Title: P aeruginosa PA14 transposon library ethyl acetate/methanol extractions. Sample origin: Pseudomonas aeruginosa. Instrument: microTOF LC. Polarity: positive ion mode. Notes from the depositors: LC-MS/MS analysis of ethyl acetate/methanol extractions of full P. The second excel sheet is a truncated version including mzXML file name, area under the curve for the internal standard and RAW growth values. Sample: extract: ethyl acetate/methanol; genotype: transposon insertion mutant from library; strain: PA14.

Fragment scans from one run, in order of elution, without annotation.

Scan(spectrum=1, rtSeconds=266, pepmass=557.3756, mz_array=np.array([270.1843, 271.1894, 272.2000, 273.1985, 284.1941, 286.1799, 287.1827, 288.1967, 289.2017, 290.1899]), intensity_array=np.array([999, 142, 637, 185, 61, 472, 198, 446, 71, 41]))

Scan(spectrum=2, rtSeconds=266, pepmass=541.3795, mz_array=np.array([270.1846, 271.1868, 272.2000, 273.2016]), intensity_array=np.array([999, 149, 653, 64]))

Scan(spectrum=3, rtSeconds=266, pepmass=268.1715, mz_array=np.array([159.0677, 168.0801, 172.0744, 184.0758, 185.0827, 186.0900, 198.0897]), intensity_array=np.array([209, 143, 165, 999, 512, 155, 87]))

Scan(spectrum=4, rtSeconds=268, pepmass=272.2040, mz_array=np.array([158.0611, 159.0688, 160.0718, 168.0815, 172.0757, 173.0816, 175.0635, 184.0762, 185.0824, 186.0893, 188.0733, 198.0919, 270.1867, 272.2028]), intensity_array=np.array([15, 346, 53, 34, 186, 43, 37, 304, 128, 58, 17, 33, 368, 999]))

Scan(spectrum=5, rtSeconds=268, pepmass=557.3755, mz_array=np.array([185.0816, 261.1086, 270.1843, 271.1927, 272.2010, 273.2047, 274.1952, 284.2068, 285.2061, 286.1816, 287.1861, 288.1936, 289.1996, 298.2184, 347.1507]), intensity_array=np.array([60, 40, 999, 287, 670, 73, 52, 73, 72, 496, 118, 882, 89, 85, 43]))

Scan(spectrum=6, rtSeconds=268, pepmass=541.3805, mz_array=np.array([270.1851, 271.1931, 272.2005, 273.2076, 274.1891, 286.1757, 287.1794]), intensity_array=np.array([999, 146, 889, 87, 44, 59, 46]))

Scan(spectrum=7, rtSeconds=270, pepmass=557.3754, mz_array=np.array([159.0745, 184.0772, 187.0903, 270.1858, 271.1875, 272.2011, 273.2042, 284.1994, 286.1803, 287.1818, 288.1963, 289.1978, 301.1943, 333.3485, 508.9961]), intensity_array=np.array([62, 93, 42, 929, 201, 999, 128, 139, 607, 204, 595, 147, 44, 40, 46]))

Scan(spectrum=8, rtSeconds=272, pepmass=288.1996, mz_array=np.array([144.0435, 146.0604, 147.0661, 158.0605, 159.0681, 160.0710, 162.0554, 172.0759, 173.0814, 175.0635, 176.0695, 183.0693, 184.0748, 185.0805, 186.0873, 187.0927, 188.0716, 198.0912, 199.0931, 214.1237, 286.1807, 288.1986]), intensity_array=np.array([22, 47, 33, 69, 305, 46, 94, 101, 28, 153, 36, 33, 107, 38, 118, 15, 43, 97, 15, 16, 169, 999]))

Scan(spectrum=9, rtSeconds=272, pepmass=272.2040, mz_array=np.array([159.0681, 160.0728, 168.0812, 172.0757, 173.0822, 175.0637, 184.0757, 185.0826, 186.0896, 188.0698, 198.0905, 270.1870, 272.2026]), intensity_array=np.array([239, 37, 33, 178, 38, 53, 303, 173, 64, 15, 19, 373, 999]))

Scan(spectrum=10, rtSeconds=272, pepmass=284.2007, mz_array=np.array([146.0602, 156.0822, 158.0599, 159.0682, 160.0755, 162.0558, 171.0677, 172.0742, 174.0566, 175.0607, 176.0687, 183.0690, 184.0748, 185.0819, 186.0581, 188.0692, 198.0922, 199.0957, 212.1049, 226.1214, 240.1402, 284.2036]), intensity_array=np.array([199, 84, 266, 431, 131, 195, 97, 259, 96, 293, 86, 248, 899, 142, 342, 192, 999, 90, 245, 111, 147, 237]))

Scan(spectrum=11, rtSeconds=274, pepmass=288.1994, mz_array=np.array([146.0594, 147.0652, 158.0609, 159.0686, 160.0718, 162.0550, 172.0760, 173.0823, 175.0627, 176.0690, 183.0697, 184.0768, 185.0834, 186.0819, 188.0709, 198.0914, 199.0944, 226.1223, 240.1400, 270.1852, 286.1830, 288.1985]), intensity_array=np.array([39, 20, 54, 200, 52, 84, 95, 19, 138, 37, 36, 130, 38, 80, 66, 149, 33, 18, 19, 22, 244, 999]))

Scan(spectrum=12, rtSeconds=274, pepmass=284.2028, mz_array=np.array([146.0570, 158.0587, 159.0680, 160.0753, 162.0546, 171.0663, 172.0758, 174.0565, 175.0604, 176.0739, 183.0698, 184.0762, 185.0838, 186.0584, 188.0694, 198.0912, 199.0972, 202.0881, 212.1091, 226.1265, 240.1394, 284.2014]), intensity_array=np.array([157, 157, 506, 180, 141, 103, 337, 96, 256, 133, 254, 999, 144, 685, 204, 902, 120, 95, 192, 91, 170, 516]))

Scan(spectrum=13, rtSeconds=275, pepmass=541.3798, mz_array=np.array([270.1867, 271.1883, 272.2014, 273.2033]), intensity_array=np.array([999, 171, 619, 92]))

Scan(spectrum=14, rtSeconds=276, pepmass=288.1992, mz_array=np.array([146.0591, 147.0664, 158.0608, 159.0683, 160.0709, 162.0551, 172.0753, 174.0556, 175.0631, 176.0674, 183.0691, 184.0747, 185.0802, 186.0818, 188.0698, 198.0919, 199.0940, 212.1076, 214.1218, 240.1366, 286.1817, 288.1980]), intensity_array=np.array([35, 34, 46, 165, 36, 57, 71, 19, 134, 28, 26, 96, 29, 61, 65, 117, 32, 14, 12, 16, 245, 999]))

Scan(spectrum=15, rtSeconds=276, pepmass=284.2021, mz_array=np.array([146.0628, 158.0611, 159.0677, 160.0768, 162.0541, 171.0694, 172.0764, 174.0543, 175.0629, 176.0696, 183.0694, 184.0758, 185.0820, 186.0574, 188.0711, 198.0909, 199.0991, 212.1087, 226.1244, 240.1377, 268.1701, 284.2044]), intensity_array=np.array([180, 192, 457, 104, 136, 97, 362, 125, 302, 111, 220, 681, 274, 626, 212, 999, 169, 148, 152, 193, 91, 389]))

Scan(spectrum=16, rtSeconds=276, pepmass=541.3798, mz_array=np.array([270.1863, 271.1919, 272.2017, 273.2059]), intensity_array=np.array([794, 155, 999, 132]))

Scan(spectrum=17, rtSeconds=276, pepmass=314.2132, mz_array=np.array([158.0604, 159.0684, 160.0426, 162.0497, 172.0757, 173.0762, 175.0641, 176.0676, 183.0639, 184.0740, 185.0808, 186.0810, 188.0702, 198.0932, 201.0016, 201.0739, 212.1033, 224.1001, 225.1185, 272.1934, 312.1937, 314.2109]), intensity_array=np.array([200, 689, 95, 116, 373, 137, 300, 135, 149, 284, 100, 179, 156, 345, 86, 100, 82, 112, 158, 109, 158, 999]))

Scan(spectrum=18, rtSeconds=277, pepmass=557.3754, mz_array=np.array([270.1866, 271.1901, 272.2012, 273.2069, 284.2080, 286.1812, 287.1848, 288.1964, 289.2032]), intensity_array=np.array([486, 92, 999, 159, 42, 434, 100, 204, 54]))

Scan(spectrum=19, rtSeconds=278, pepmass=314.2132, mz_array=np.array([146.0575, 156.0769, 158.0582, 159.0661, 160.0718, 162.0542, 172.0741, 175.0592, 176.0667, 183.0640, 184.0744, 185.0815, 188.0701, 196.0796, 198.0885, 200.1101, 212.1032, 216.1040, 245.1064, 296.2015, 312.2020, 314.2132]), intensity_array=np.array([146, 102, 350, 596, 183, 217, 525, 291, 95, 183, 476, 71, 207, 107, 130, 122, 180, 76, 127, 163, 103, 999]))

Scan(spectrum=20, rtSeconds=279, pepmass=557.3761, mz_array=np.array([270.1902, 272.2005, 273.2017, 286.1810, 288.1960, 289.2021]), intensity_array=np.array([247, 999, 65, 224, 430, 80]))

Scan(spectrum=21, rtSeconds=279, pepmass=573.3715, mz_array=np.array([286.1822, 287.1855, 288.1950, 289.2010]), intensity_array=np.array([427, 105, 999, 70]))

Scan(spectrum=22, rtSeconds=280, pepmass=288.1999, mz_array=np.array([146.0602, 147.0681, 158.0591, 159.0686, 160.0708, 162.0553, 172.0755, 173.0830, 175.0629, 176.0673, 184.0755, 186.0861, 188.0714, 189.0755, 198.0931, 202.0863, 214.1229, 270.1858, 286.1817, 288.1979]), intensity_array=np.array([33, 22, 23, 224, 32, 49, 61, 15, 165, 27, 13, 63, 44, 17, 12, 12, 12, 17, 74, 999]))

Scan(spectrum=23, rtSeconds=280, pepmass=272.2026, mz_array=np.array([145.0496, 146.0574, 159.0674, 160.0704, 168.0781, 172.0748, 173.0802, 175.0618, 184.0760, 185.0822, 186.0578, 188.0765, 202.0859, 270.1846, 272.2012]), intensity_array=np.array([10, 21, 240, 36, 30, 200, 52, 53, 168, 58, 70, 24, 10, 184, 999]))

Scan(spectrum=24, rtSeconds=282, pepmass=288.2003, mz_array=np.array([130.0655, 146.0596, 147.0682, 158.0602, 159.0694, 160.0719, 162.0549, 172.0758, 173.0807, 175.0635, 176.0672, 186.0861, 188.0719, 189.0757, 200.1066, 214.1212, 270.1867, 286.1843, 288.1988]), intensity_array=np.array([14, 25, 16, 31, 305, 34, 75, 84, 19, 160, 28, 88, 43, 15, 13, 13, 14, 58, 999]))

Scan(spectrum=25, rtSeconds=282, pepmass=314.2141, mz_array=np.array([130.0643, 146.0619, 158.0581, 159.0688, 160.0722, 162.0545, 172.0750, 174.0546, 175.0626, 176.0698, 183.0646, 184.0766, 185.0836, 186.0914, 188.0711, 200.1064, 202.0918, 210.0938, 212.1074, 216.1026, 296.1988, 314.2118]), intensity_array=np.array([32, 35, 73, 384, 92, 77, 219, 71, 150, 61, 37, 145, 55, 62, 161, 36, 32, 35, 62, 92, 48, 999]))

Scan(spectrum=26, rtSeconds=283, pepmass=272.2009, mz_array=np.array([118.0680, 143.0872, 145.0457, 146.0656, 156.0794, 159.0678, 160.0717, 168.0820, 172.0757, 173.0789, 174.0833, 175.0601, 184.0758, 185.0839, 186.0816, 188.0704, 198.0726, 202.0839, 218.1142, 254.1521, 270.1861, 272.2007]), intensity_array=np.array([22, 19, 23, 22, 22, 286, 53, 39, 280, 55, 33, 127, 207, 90, 114, 44, 17, 25, 20, 20, 163, 999]))

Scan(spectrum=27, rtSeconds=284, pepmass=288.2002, mz_array=np.array([130.0661, 146.0592, 147.0674, 158.0603, 159.0686, 160.0711, 162.0549, 172.0750, 173.0823, 175.0636, 176.0685, 186.0862, 188.0711, 200.1028, 214.1214, 270.1881, 286.1836, 288.1980]), intensity_array=np.array([12, 20, 24, 41, 275, 34, 67, 85, 15, 156, 26, 76, 42, 14, 13, 15, 64, 999]))

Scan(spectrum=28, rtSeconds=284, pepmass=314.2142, mz_array=np.array([146.0574, 158.0573, 159.0674, 160.0718, 162.0556, 163.0595, 172.0754, 174.0556, 175.0616, 176.0693, 183.0712, 184.0757, 185.0768, 186.0899, 188.0684, 196.0783, 198.0894, 202.0884, 216.0993, 245.1045, 296.1991, 314.2115]), intensity_array=np.array([93, 93, 341, 107, 75, 34, 358, 85, 200, 90, 45, 179, 57, 70, 144, 53, 74, 34, 49, 35, 68, 999]))

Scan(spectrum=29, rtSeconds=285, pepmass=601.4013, mz_array=np.array([288.1959, 289.1974, 290.2055, 296.1932, 312.1929, 314.2105, 315.2174]), intensity_array=np.array([535, 109, 67, 52, 75, 999, 136]))

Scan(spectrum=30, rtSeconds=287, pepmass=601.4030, mz_array=np.array([230.1166, 286.1829, 288.1936, 289.1975, 310.1736, 312.1917, 314.2092, 315.2113]), intensity_array=np.array([41, 63, 321, 94, 67, 130, 999, 251]))

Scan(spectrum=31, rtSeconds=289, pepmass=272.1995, mz_array=np.array([84.9648, 138.0542, 147.0668, 158.0603, 159.0671, 159.1842, 160.0781, 161.0878, 168.0789, 172.0723, 175.0626, 176.0632, 178.2095, 184.0727, 185.0866, 186.0664, 188.0717, 189.0794, 200.0716, 228.2258, 270.1854, 272.2012]), intensity_array=np.array([45, 81, 104, 53, 240, 57, 68, 49, 47, 168, 199, 47, 83, 322, 187, 112, 125, 68, 72, 40, 299, 999]))

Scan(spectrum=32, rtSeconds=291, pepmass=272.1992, mz_array=np.array([58.0317, 130.0699, 147.0638, 159.0713, 160.0782, 168.0826, 172.0750, 173.0784, 174.0525, 175.0642, 177.0542, 184.0723, 185.0861, 186.0763, 187.0641, 188.0740, 192.0663, 198.0842, 202.0833, 204.0675, 270.1861, 272.1991]), intensity_array=np.array([284, 54, 54, 424, 121, 101, 202, 99, 64, 237, 72, 133, 123, 96, 81, 118, 54, 59, 67, 64, 148, 999]))

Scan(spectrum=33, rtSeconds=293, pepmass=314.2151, mz_array=np.array([144.0420, 146.0609, 158.0596, 159.0686, 160.0735, 162.0547, 172.0764, 173.0806, 175.0637, 176.0701, 183.0701, 184.0756, 185.0844, 186.0816, 188.0711, 196.0768, 198.0917, 202.0892, 216.1054, 296.1988, 312.2229, 314.2134]), intensity_array=np.array([50, 100, 78, 261, 84, 71, 143, 47, 300, 91, 62, 244, 67, 44, 99, 55, 81, 59, 51, 77, 99, 999]))

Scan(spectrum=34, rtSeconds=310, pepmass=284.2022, mz_array=np.array([146.0612, 147.0679, 174.0560, 175.0631, 176.0686, 186.0558, 188.0732, 200.0712, 201.0888, 202.0869, 214.0944]), intensity_array=np.array([169, 41, 144, 271, 41, 999, 183, 49, 57, 80, 55]))

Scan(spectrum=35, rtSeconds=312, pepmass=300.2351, mz_array=np.array([159.0683, 160.0720, 168.0820, 172.0757, 173.0797, 184.0765, 185.0827, 186.0891, 298.2181, 300.2339]), intensity_array=np.array([226, 35, 26, 164, 46, 276, 174, 57, 525, 999]))

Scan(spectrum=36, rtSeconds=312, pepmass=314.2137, mz_array=np.array([132.0474, 146.0594, 159.0687, 162.0574, 172.0754, 173.0785, 174.0578, 175.0631, 176.0687, 183.0668, 184.0752, 186.0886, 188.0709, 189.0773, 198.0873, 199.0972, 202.0812, 240.1427, 245.1062, 263.1212, 312.2068, 314.2107]), intensity_array=np.array([39, 212, 260, 121, 120, 43, 112, 354, 82, 60, 124, 201, 217, 80, 103, 61, 39, 38, 48, 35, 64, 999]))

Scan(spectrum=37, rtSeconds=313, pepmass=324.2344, mz_array=np.array([81.0684, 129.0905, 145.0516, 159.0674, 160.0753, 170.0542, 170.1061, 172.0749, 173.0824, 183.0686, 184.0751, 185.0854, 186.0912, 190.0334, 196.0798, 198.0921, 199.1026, 200.1065, 212.0971, 225.1209, 254.1317, 324.2337]), intensity_array=np.array([34, 36, 53, 243, 129, 42, 33, 541, 192, 80, 488, 108, 120, 52, 37, 308, 89, 71, 34, 46, 41, 999]))

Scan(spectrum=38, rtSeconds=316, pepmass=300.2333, mz_array=np.array([85.0294, 146.0606, 158.0603, 159.0679, 160.0753, 169.0885, 172.0805, 174.0897, 175.0679, 183.0667, 184.0763, 185.0789, 186.0879, 187.0640, 188.0679, 191.0604, 228.1391, 245.0987, 258.1815, 289.2137, 298.2167, 300.2307]), intensity_array=np.array([37, 40, 34, 201, 71, 44, 114, 25, 38, 29, 116, 110, 65, 31, 33, 25, 24, 40, 27, 31, 232, 999]))

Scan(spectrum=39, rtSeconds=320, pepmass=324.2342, mz_array=np.array([158.0605, 159.0685, 160.0740, 161.0799, 168.0822, 172.0749, 173.0818, 183.0690, 184.0760, 185.0845, 186.0898, 190.0336, 196.0757, 198.0902, 199.0968, 200.0985, 210.0947, 212.1046, 213.1164, 224.1071, 225.1169, 324.2336]), intensity_array=np.array([30, 257, 47, 32, 25, 420, 111, 73, 250, 87, 108, 23, 34, 232, 64, 25, 42, 29, 28, 39, 27, 999]))

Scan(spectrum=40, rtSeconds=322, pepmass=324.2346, mz_array=np.array([159.0688, 160.0750, 170.0597, 172.0771, 173.0814, 182.0935, 183.0684, 184.0766, 185.0828, 186.0919, 190.0354, 197.0858, 198.0910, 199.0925, 210.0943, 212.1031, 224.1040, 225.1180, 324.2335]), intensity_array=np.array([237, 224, 58, 781, 83, 41, 76, 351, 95, 63, 37, 33, 393, 85, 33, 73, 39, 62, 999]))

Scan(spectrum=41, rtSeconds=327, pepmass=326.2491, mz_array=np.array([120.0424, 144.0491, 146.0273, 159.0680, 164.0539, 172.0708, 173.0817, 174.0306, 175.0664, 183.0636, 184.0730, 186.0886, 190.0354, 191.0338, 198.0860, 205.0425, 214.1016, 224.1037, 230.1167, 243.0470, 324.2262, 326.2472]), intensity_array=np.array([82, 71, 139, 243, 71, 213, 128, 98, 142, 79, 126, 85, 259, 79, 235, 87, 76, 71, 87, 109, 276, 999]))

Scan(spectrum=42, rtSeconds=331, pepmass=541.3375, mz_array=np.array([81.0739, 86.0964, 159.0793, 175.0662, 211.1350, 213.1343, 220.0476, 250.2542, 258.1502, 270.1772, 286.1859, 357.1856, 371.1997, 383.1557, 391.4472, 395.2764, 396.2775, 471.2817, 497.3218, 538.3243, 539.3283, 541.3343]), intensity_array=np.array([100, 100, 116, 104, 401, 140, 144, 104, 104, 104, 112, 558, 249, 148, 173, 943, 177, 128, 120, 104, 165, 999]))

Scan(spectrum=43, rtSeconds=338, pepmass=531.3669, mz_array=np.array([95.0843, 98.0973, 107.0804, 109.1028, 135.1160, 137.1295, 153.1275, 154.1323, 159.0635, 161.1301, 163.1485, 171.1424, 179.1428, 181.1604, 199.1690, 250.1437, 270.1847, 283.2502, 356.1456, 510.3167, 511.3257, 520.4922]), intensity_array=np.array([306, 106, 136, 216, 303, 109, 999, 199, 93, 153, 554, 595, 227, 691, 404, 93, 112, 93, 93, 194, 136, 90]))

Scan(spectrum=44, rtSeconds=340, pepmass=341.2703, mz_array=np.array([148.0470, 158.0651, 172.0706, 176.0755, 184.0771, 186.0507, 186.1932, 188.0710, 189.0744, 198.0930, 212.0938, 213.1161, 214.0849, 242.1538, 268.1699, 269.1729, 297.2029, 298.2624, 324.2239, 324.3629, 338.2422, 339.2458]), intensity_array=np.array([323, 492, 922, 553, 353, 461, 553, 999, 553, 645, 323, 461, 338, 292, 307, 553, 338, 415, 353, 399, 384, 369]))

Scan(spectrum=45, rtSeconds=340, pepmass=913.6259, mz_array=np.array([211.1294, 357.1907, 358.1796, 385.2169, 409.2891, 553.3318, 555.3510, 556.3539, 557.3575]), intensity_array=np.array([47, 84, 43, 46, 113, 56, 999, 275, 70]))

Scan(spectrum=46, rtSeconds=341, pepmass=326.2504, mz_array=np.array([146.0221, 156.0633, 158.0603, 159.0690, 172.0741, 174.0476, 184.0730, 185.0873, 186.0920, 190.0310, 191.0457, 196.0083, 198.0930, 211.0183, 217.0797, 227.1005, 255.1282, 256.1678, 326.2514]), intensity_array=np.array([81, 74, 71, 183, 363, 81, 242, 264, 149, 96, 87, 62, 62, 71, 109, 62, 71, 109, 999]))

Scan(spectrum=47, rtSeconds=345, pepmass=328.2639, mz_array=np.array([159.0676, 160.0701, 168.0789, 172.0777, 173.0820, 174.0897, 175.0582, 184.0740, 185.0845, 186.0911, 188.0679, 189.0570, 190.0311, 191.0429, 198.0940, 228.1392, 295.9187, 310.2997, 326.2525, 328.2657]), intensity_array=np.array([207, 48, 60, 313, 149, 54, 60, 205, 37, 123, 43, 54, 50, 39, 106, 35, 54, 39, 650, 999]))

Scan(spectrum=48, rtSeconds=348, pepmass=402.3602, mz_array=np.array([147.0330, 283.2649, 284.2648, 288.1992, 399.3027, 400.3179]), intensity_array=np.array([44, 999, 198, 147, 388, 100]))

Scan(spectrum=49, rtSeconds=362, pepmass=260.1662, mz_array=np.array([133.0526, 146.0593, 147.0665, 148.0780, 159.0716, 175.0632, 176.0663, 184.0684, 186.0599, 188.0688, 189.0706, 202.0535, 215.1306, 245.1085, 258.1507, 260.1680]), intensity_array=np.array([42, 81, 84, 31, 62, 531, 210, 47, 65, 235, 63, 44, 60, 41, 110, 999]))

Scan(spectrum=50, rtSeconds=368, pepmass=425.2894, mz_array=np.array([100.0771, 107.0885, 161.1448, 163.1577, 174.9827, 221.9817, 227.1972, 242.9585, 247.2395, 284.1636, 289.0085, 295.9413, 307.0250, 309.2742, 334.9687, 421.0573, 422.3722, 423.3724, 425.2872]), intensity_array=np.array([41, 45, 29, 36, 30, 41, 52, 44, 41, 30, 39, 30, 71, 35, 33, 46, 28, 38, 999]))

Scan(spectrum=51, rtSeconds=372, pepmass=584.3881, mz_array=np.array([164.1110, 175.1086, 187.0551, 211.1292, 218.9335, 234.0884, 239.1609, 240.1639, 242.1138, 301.2048, 309.3232, 314.2076, 325.2743, 329.0790, 385.2336, 386.2440, 387.2140, 392.1415, 437.3173, 563.3694, 582.3610, 584.3803]), intensity_array=np.array([125, 62, 136, 99, 68, 76, 175, 62, 76, 79, 93, 85, 76, 71, 133, 82, 96, 85, 303, 116, 85, 999]))

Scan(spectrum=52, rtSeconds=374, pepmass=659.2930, mz_array=np.array([273.2035, 275.1878, 282.0180, 311.3110, 316.2224, 391.1580, 393.0765, 403.2386, 407.3577, 581.2416, 583.1751, 615.3781, 659.2888]), intensity_array=np.array([22, 21, 21, 27, 34, 19, 35, 22, 21, 22, 22, 23, 999]))

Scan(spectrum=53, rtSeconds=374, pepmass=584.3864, mz_array=np.array([171.0585, 239.1691, 286.1865, 288.1956, 288.7586, 297.0930, 313.1017, 313.2032, 315.2370, 327.1051, 329.1371, 358.1869, 385.2168, 386.2336, 418.8617, 419.2140, 432.0861, 437.3182, 453.2486, 499.7627, 564.3839, 584.3848]), intensity_array=np.array([73, 76, 124, 73, 73, 88, 70, 67, 88, 88, 67, 94, 182, 70, 103, 79, 67, 306, 67, 73, 142, 999]))

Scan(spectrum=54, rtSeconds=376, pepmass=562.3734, mz_array=np.array([93.0691, 97.0648, 117.0866, 125.0954, 129.0905, 163.1480, 164.1523, 171.1421, 181.1570, 182.1539, 191.1928, 199.1695, 202.0512, 282.1575, 308.1927, 311.2888, 351.1923, 376.2636, 559.2145, 559.4200, 560.4089, 562.3735]), intensity_array=np.array([76, 76, 70, 113, 88, 390, 67, 76, 195, 134, 100, 253, 85, 100, 76, 100, 82, 110, 97, 216, 155, 999]))

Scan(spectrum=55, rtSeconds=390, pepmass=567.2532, mz_array=np.array([109.0964, 158.9675, 210.0754, 226.1127, 238.0162, 265.2454, 276.2892, 282.0400, 286.1764, 294.0627, 294.2003, 295.0689, 314.2087, 331.3271, 341.3920, 349.0424, 393.3808, 424.2020, 480.2651, 525.2450, 536.2139, 547.5200]), intensity_array=np.array([76, 50, 76, 48, 83, 48, 52, 52, 74, 999, 55, 199, 59, 48, 68, 59, 74, 57, 55, 63, 89, 52]))

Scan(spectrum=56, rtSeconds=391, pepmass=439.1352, mz_array=np.array([85.0648, 109.0962, 110.1038, 116.0406, 172.1143, 194.9836, 221.1464, 241.2423, 244.1219, 258.7658, 283.2673, 284.2706, 300.2876, 302.1686, 327.2091, 339.2632, 340.3229, 341.3361, 358.3199, 379.3733, 411.3171, 437.3244]), intensity_array=np.array([94, 91, 120, 101, 78, 65, 72, 91, 114, 68, 628, 94, 658, 98, 72, 65, 999, 114, 65, 81, 72, 68]))

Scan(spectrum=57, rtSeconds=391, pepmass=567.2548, mz_array=np.array([79.0553, 97.1025, 135.1194, 163.1411, 181.1573, 195.1747, 207.0925, 265.2552, 270.1779, 284.2921, 286.1760, 287.1797, 294.0621, 295.0766, 295.1847, 310.3111, 343.1013, 368.3368, 371.1499, 411.1620, 463.2367, 567.2582]), intensity_array=np.array([128, 132, 213, 128, 139, 139, 159, 143, 112, 112, 108, 124, 999, 120, 135, 236, 112, 112, 135, 120, 159, 275]))

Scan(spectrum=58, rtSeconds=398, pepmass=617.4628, mz_array=np.array([132.0546, 165.1663, 217.1924, 260.1649, 310.3221, 334.2916, 340.2498, 378.1945, 392.3692, 431.2669, 441.3187, 469.3752, 517.3706, 518.3425, 555.4370, 614.3098, 614.4615, 617.4585]), intensity_array=np.array([67, 90, 51, 49, 63, 53, 70, 49, 44, 56, 49, 49, 51, 53, 81, 35, 65, 999]))

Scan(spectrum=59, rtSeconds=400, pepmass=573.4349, mz_array=np.array([158.0603, 160.1022, 186.0627, 200.0986, 242.1636, 258.1532, 261.1660, 270.1860, 284.1530, 286.1849, 287.1965, 288.1886, 289.2244, 301.0833, 301.2825, 314.1884, 318.1975, 329.1833, 423.2168, 467.2782, 511.2990, 573.4341]), intensity_array=np.array([59, 63, 65, 53, 55, 49, 119, 84, 72, 160, 90, 113, 53, 68, 72, 49, 55, 51, 53, 59, 57, 999]))

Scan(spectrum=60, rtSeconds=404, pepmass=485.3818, mz_array=np.array([131.0898, 144.0801, 173.1157, 213.1443, 229.1365, 232.1621, 233.1635, 234.1768, 247.1991, 260.1649, 276.1619, 286.1654, 288.0014, 296.2920, 444.2970, 447.2846, 485.3792]), intensity_array=np.array([54, 82, 69, 56, 64, 87, 72, 105, 100, 87, 62, 85, 67, 49, 59, 59, 999]))
